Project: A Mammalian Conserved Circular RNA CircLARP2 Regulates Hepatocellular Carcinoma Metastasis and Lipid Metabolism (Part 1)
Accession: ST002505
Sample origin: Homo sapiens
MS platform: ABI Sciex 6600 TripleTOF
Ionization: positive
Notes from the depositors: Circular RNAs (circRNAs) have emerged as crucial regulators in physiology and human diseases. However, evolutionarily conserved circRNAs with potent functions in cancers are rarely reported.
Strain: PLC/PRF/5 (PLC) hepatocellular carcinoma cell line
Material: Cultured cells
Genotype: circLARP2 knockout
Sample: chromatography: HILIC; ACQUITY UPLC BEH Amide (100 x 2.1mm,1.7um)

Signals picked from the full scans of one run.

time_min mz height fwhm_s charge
0.87 289.161 2.4e6 4 -
0.87 239.115 2.2e6 3 -
0.87 220.117 2.1e6 7 -
0.87 347.203 2.0e6 3 -
0.87 260.053 2.0e6 5 -
0.87 222.013 1.9e6 2 -
0.87 234.185 1.8e6 6 -
0.87 446.887 1.7e6 4 -
0.87 347.230 1.6e6 3 -
0.88 202.086 9.4e6 4 1
0.88 306.263 7.7e6 6 1
0.88 219.112 6.3e6 4 -
0.88 252.092 5.8e6 7 -
0.88 344.142 4.5e6 8 -
0.88 265.034 3.2e6 4 -
0.88 258.899 2.0e6 6 -
0.88 309.126 1.8e6 2 -
0.89 431.093 4.1e6 6 -
0.89 317.193 1.8e6 3 -
0.89 267.185 1.8e6 4 -
0.89 203.150 1.6e6 7 -
0.91 239.088 2.5e6 6 -
0.91 284.219 1.7e6 5 -
0.92 266.172 2.2e6 6 -
0.94 430.242 3.1e6 5 -
0.94 226.180 3.0e6 4 -
0.94 269.201 3.0e6 6 -
0.94 282.146 2.4e6 4 -
0.94 200.200 2.1e6 7 -
0.94 320.279 2.0e6 5 -
0.94 217.106 1.9e6 9 -
0.94 378.320 1.7e6 5 -
0.94 244.190 1.7e6 5 -
0.95 334.294 1.8e7 6 1
0.95 266.151 1.3e7 7 -
0.95 228.232 7.9e6 7 -
0.95 241.133 2.0e6 9 -
0.96 328.224 2.9e6 4 -
0.98 356.276 3.9e6 6 -
1.00 477.379 2.6e7 6 1
1.00 312.250 6.6e6 6 -
1.00 273.090 5.7e6 6 1
1.00 248.249 3.2e6 7 -
1.00 350.208 2.3e6 8 -
1.00 363.212 1.9e6 4 -
1.00 272.257 1.9e6 9 -
1.00 422.319 1.8e6 5 -
1.01 211.122 2.1e7 5 1
1.01 449.348 7.4e6 5 1
1.01 250.177 6.6e6 8 -
1.01 202.216 5.5e6 5 -
1.01 310.235 2.7e6 6 -
1.01 271.226 2.2e6 8 -
1.01 213.113 1.8e6 10 -
1.02 436.316 1.6e7 6 1
1.02 228.195 1.6e7 8 1
1.02 393.285 1.0e7 5 1
1.02 463.363 6.0e6 5 1
1.02 453.166 4.6e6 7 -
1.02 260.258 4.0e6 4 -
1.02 273.253 2.4e6 7 -
1.02 334.234 1.9e6 5 -
1.02 210.114 1.7e6 7 -
1.04 460.268 8.2e6 5 -
1.04 415.210 7.7e6 6 -
1.04 421.316 7.2e6 5 -
1.04 348.310 4.4e6 6 -
1.09 406.351 2.0e7 7 1
1.10 300.289 1.0e7 5 -
1.10 385.310 7.3e6 7 -
1.12 296.255 1.2e7 5 -
1.12 356.255 6.3e6 4 -
1.12 334.294 5.1e6 2 -
1.12 344.279 4.7e6 4 -
1.12 359.182 4.1e6 6 -
1.12 428.333 2.9e6 6 -
1.14 217.859 4.1e6 5 -
1.14 277.283 3.8e6 8 -
1.15 227.154 2.1e6 4 -
1.16 445.254 2.4e6 5 -
1.17 231.250 9.7e6 5 -
1.17 291.271 5.4e6 7 -
1.17 297.259 2.1e6 2 -
1.17 258.278 1.9e6 4 -
1.17 294.242 1.8e6 9 -
1.17 332.315 4.5e6 7 -
1.17 334.294 3.1e6 3 -
1.17 242.247 2.1e6 3 -
1.19 316.284 3.3e6 5 -
1.19 334.213 1.5e6 6 -
1.19 244.263 1.2e7 11 1
1.19 318.240 4.2e6 7 -
1.19 261.221 1.7e6 7 -
1.21 289.292 1.4e7 8 -
1.21 304.299 1.3e7 7 1
1.21 278.247 4.2e6 7 -
1.22 286.310 7.9e6 6 1
1.22 370.294 4.1e6 7 -
1.24 272.258 2.2e7 5 1
1.26 254.247 1.9e7 5 1
